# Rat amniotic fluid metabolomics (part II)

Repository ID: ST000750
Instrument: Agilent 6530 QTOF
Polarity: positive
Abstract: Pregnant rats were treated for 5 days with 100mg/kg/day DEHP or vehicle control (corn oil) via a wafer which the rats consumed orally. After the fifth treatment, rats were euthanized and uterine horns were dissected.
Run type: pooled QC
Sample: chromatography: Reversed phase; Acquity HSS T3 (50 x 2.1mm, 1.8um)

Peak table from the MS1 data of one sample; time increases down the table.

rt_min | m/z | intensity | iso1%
23.18 | 629.471 | 6.4e3 | -
23.18 | 868.550 | 6.3e3 | 62
23.18 | 808.563 | 4.9e3 | 53
23.18 | 862.561 | 4.8e3 | -
23.18 | 203.143 | 4.7e3 | -
23.18 | 329.241 | 4.5e3 | -
23.18 | 834.544 | 4.3e3 | 66
23.18 | 865.601 | 4.2e3 | -
23.18 | 451.353 | 4.1e3 | -
23.18 | 657.436 | 3.9e3 | -
23.18 | 182.630 | 2.3e4 | 20
23.18 | 845.571 | 1.1e4 | -
23.18 | 571.433 | 9.7e3 | 40
23.18 | 825.631 | 5.4e3 | -
23.18 | 569.418 | 5.2e3 | 38
23.18 | 355.249 | 4.2e3 | -
23.18 | 419.756 | 4.1e3 | -
23.19 | 790.559 | 2.0e4 | 49
23.19 | 455.350 | 9.9e3 | 31
23.19 | 589.440 | 5.5e3 | 59
23.20 | 564.439 | 1.1e4 | 47
23.21 | 601.896 | 1.6e4 | 81
23.21 | 705.005 | 6.9e3 | 91
23.21 | 345.278 | 6.6e3 | -
23.21 | 548.892 | 6.5e3 | -
23.21 | 192.116 | 3.9e3 | -
23.22 | 793.536 | 2.4e4 | 90
23.22 | 631.276 | 8.4e3 | -
23.22 | 397.754 | 7.4e3 | 51
23.22 | 494.222 | 5.5e3 | -
23.22 | 697.883 | 5.3e3 | 98
23.22 | 408.754 | 4.0e3 | -
23.23 | 299.139 | 2.4e4 | 20
23.23 | 605.238 | 2.3e4 | 43
23.23 | 867.373 | 1.9e4 | 58
23.23 | 583.754 | 1.5e4 | -
23.23 | 315.135 | 1.1e4 | -
23.23 | 659.272 | 9.6e3 | 43
23.23 | 858.528 | 7.4e3 | -
23.23 | 285.124 | 7.0e3 | -
23.23 | 342.124 | 6.9e3 | -
23.23 | 913.417 | 5.7e3 | 63
23.23 | 614.771 | 5.4e3 | -
23.23 | 283.108 | 5.3e3 | -
23.23 | 675.678 | 2.6e4 | 49
23.23 | 750.601 | 2.3e4 | -
23.23 | 422.300 | 1.7e4 | -
23.23 | 707.330 | 1.6e4 | 45
23.23 | 607.254 | 1.5e4 | 37
23.23 | 603.223 | 1.5e4 | 39
23.23 | 721.310 | 1.5e4 | -
23.23 | 575.927 | 1.2e4 | -
23.23 | 209.162 | 9.9e3 | -
23.23 | 321.123 | 5.2e3 | -
23.23 | 283.112 | 4.7e3 | -
23.23 | 641.210 | 4.4e3 | -
23.23 | 635.248 | 4.1e3 | 51
23.23 | 595.442 | 3.9e3 | -
23.24 | 188.649 | 2.4e4 | 27
23.24 | 394.263 | 6.6e3 | -
23.24 | 433.267 | 4.2e3 | -
23.25 | 349.242 | 1.2e4 | -
23.25 | 587.422 | 6.9e3 | 54
23.25 | 806.034 | 5.0e3 | 45
23.26 | 647.510 | 2.4e4 | 40
23.26 | 343.234 | 1.0e4 | 41
23.26 | 669.491 | 9.9e3 | 44
23.26 | 817.547 | 9.7e3 | -
23.26 | 838.552 | 9.2e3 | 61
23.26 | 860.541 | 6.5e3 | -
23.26 | 841.555 | 4.6e3 | -
23.26 | 815.559 | 4.1e3 | -
23.27 | 780.553 | 2.3e4 | 48
23.27 | 478.331 | 7.1e3 | -
23.27 | 818.036 | 6.8e3 | -
23.27 | 580.438 | 4.3e3 | -
23.27 | 613.897 | 4.2e3 | -
23.28 | 836.540 | 9.4e3 | 59
23.28 | 829.537 | 7.1e3 | 92
23.28 | 174.958 | 4.4e3 | -
23.28 | 891.688 | 3.9e3 | -
23.29 | 141.962 | 6.5e3 | -
23.29 | 439.750 | 5.2e3 | -
23.29 | 730.484 | 4.1e3 | 96
23.29 | 321.279 | 2.4e4 | 23
23.29 | 180.117 | 1.6e4 | 24
23.29 | 708.468 | 5.5e3 | 73
23.29 | 174.956 | 5.1e3 | -
23.29 | 429.249 | 4.7e3 | -
23.30 | 459.346 | 6.7e3 | -
23.30 | 527.407 | 6.4e3 | 37
23.30 | 686.452 | 5.5e3 | 75
23.30 | 574.448 | 4.7e3 | -
23.30 | 457.365 | 4.3e3 | -
23.31 | 590.452 | 1.3e4 | 58
23.31 | 814.558 | 7.3e3 | -
23.31 | 664.438 | 6.2e3 | 77
23.31 | 314.705 | 4.3e3 | -
23.31 | 606.447 | 3.9e3 | -
23.32 | 290.237 | 9.5e3 | -
23.32 | 642.422 | 6.8e3 | 76
23.32 | 369.352 | 5.0e3 | -
23.32 | 620.913 | 4.9e3 | -
23.32 | 310.751 | 4.1e3 | -
23.33 | 155.110 | 1.4e4 | 17
23.33 | 830.547 | 8.0e3 | 74
23.33 | 196.135 | 7.6e3 | -
23.33 | 819.043 | 7.1e3 | 43
23.33 | 831.556 | 6.9e3 | 65
23.33 | 816.567 | 6.1e3 | -
23.33 | 598.901 | 4.5e3 | -
23.33 | 391.787 | 4.3e3 | -
23.34 | 755.017 | 4.4e3 | 113
23.34 | 356.241 | 2.8e4 | 48
23.34 | 758.567 | 1.1e4 | 51
23.34 | 576.390 | 6.7e3 | 73
23.34 | 398.761 | 5.1e3 | 61
23.34 | 365.232 | 4.1e3 | -
23.35 | 695.509 | 1.7e4 | 47
23.35 | 573.449 | 1.2e4 | -
23.35 | 532.357 | 7.3e3 | 69
23.35 | 554.373 | 6.6e3 | 80
23.36 | 856.574 | 1.4e4 | 54
23.36 | 510.345 | 6.5e3 | 64
23.36 | 834.579 | 5.4e3 | -
23.36 | 436.773 | 4.2e3 | 89
23.37 | 603.473 | 9.1e3 | 43
23.37 | 719.564 | 6.9e3 | -
23.37 | 379.262 | 6.3e3 | -
23.37 | 589.436 | 6.0e3 | -
23.37 | 870.561 | 5.9e3 | 65
23.37 | 788.573 | 4.8e3 | 58
23.37 | 741.548 | 4.3e3 | 56
23.37 | 440.757 | 4.2e3 | -
23.37 | 953.676 | 3.9e3 | 60
23.38 | 810.562 | 7.0e3 | 53
23.38 | 828.557 | 6.9e3 | -
23.38 | 488.334 | 6.0e3 | -
23.39 | 865.614 | 5.0e3 | 62
23.39 | 746.514 | 4.3e3 | -
23.39 | 466.323 | 4.2e3 | 58
23.39 | 804.552 | 2.3e4 | -
23.39 | 410.760 | 8.6e3 | 56
23.39 | 832.565 | 4.5e3 | 48
23.40 | 571.410 | 9.5e3 | 36
23.40 | 428.750 | 7.0e3 | 38
23.40 | 872.568 | 5.9e3 | -
23.40 | 829.551 | 4.7e3 | -
23.40 | 579.462 | 4.5e3 | -
23.40 | 878.515 | 4.1e3 | 62
23.40 | 888.541 | 3.9e3 | 59
23.41 | 782.568 | 1.9e4 | 49
23.41 | 427.748 | 1.0e4 | 52
23.42 | 441.299 | 2.6e4 | 32
23.42 | 350.242 | 8.0e3 | 33
23.42 | 760.584 | 5.5e3 | 48
23.42 | 683.510 | 5.3e3 | 48
23.43 | 168.117 | 2.2e4 | 24
23.43 | 188.631 | 1.8e4 | 30
23.43 | 297.279 | 1.8e4 | 23
23.43 | 661.529 | 1.4e4 | 39
23.43 | 316.252 | 4.4e3 | -
23.44 | 453.335 | 1.9e4 | 33
23.44 | 553.425 | 4.9e3 | 40
23.44 | 814.573 | 4.8e3 | -
23.44 | 599.464 | 2.8e4 | 42
23.44 | 882.591 | 2.4e4 | 57
23.44 | 449.783 | 6.4e3 | -
23.44 | 860.602 | 6.4e3 | 58
23.44 | 836.574 | 5.3e3 | -
23.44 | 645.484 | 4.3e3 | -
23.44 | 185.109 | 4.3e3 | -
23.45 | 629.474 | 2.5e4 | 45
23.45 | 891.700 | 6.9e3 | -
23.45 | 423.768 | 6.2e3 | 53
23.45 | 748.528 | 5.8e3 | 59
23.45 | 722.514 | 4.8e3 | 71
23.45 | 699.540 | 4.3e3 | -
23.46 | 615.441 | 9.9e3 | 49
23.47 | 577.481 | 5.2e3 | 44
23.47 | 402.745 | 4.2e3 | -
23.47 | 496.341 | 3.9e3 | -
23.48 | 806.566 | 2.9e4 | 48
23.48 | 99.970 | 2.7e4 | -
23.48 | 808.581 | 1.8e4 | 47
23.48 | 830.565 | 1.6e4 | 61
23.48 | 805.555 | 1.1e4 | -
23.48 | 677.477 | 7.4e3 | 51
23.48 | 892.700 | 4.2e3 | 58
23.49 | 142.991 | 9.6e3 | -
23.49 | 129.979 | 6.6e3 | -
23.49 | 188.978 | 5.1e3 | -
23.49 | 627.466 | 4.9e3 | -
23.49 | 633.857 | 4.7e3 | -
23.49 | 133.930 | 4.3e3 | -
23.49 | 145.955 | 3.0e4 | 9
23.49 | 140.995 | 2.3e4 | -
23.49 | 167.013 | 2.1e4 | -
23.49 | 653.473 | 1.2e4 | 47
23.49 | 116.986 | 9.7e3 | -
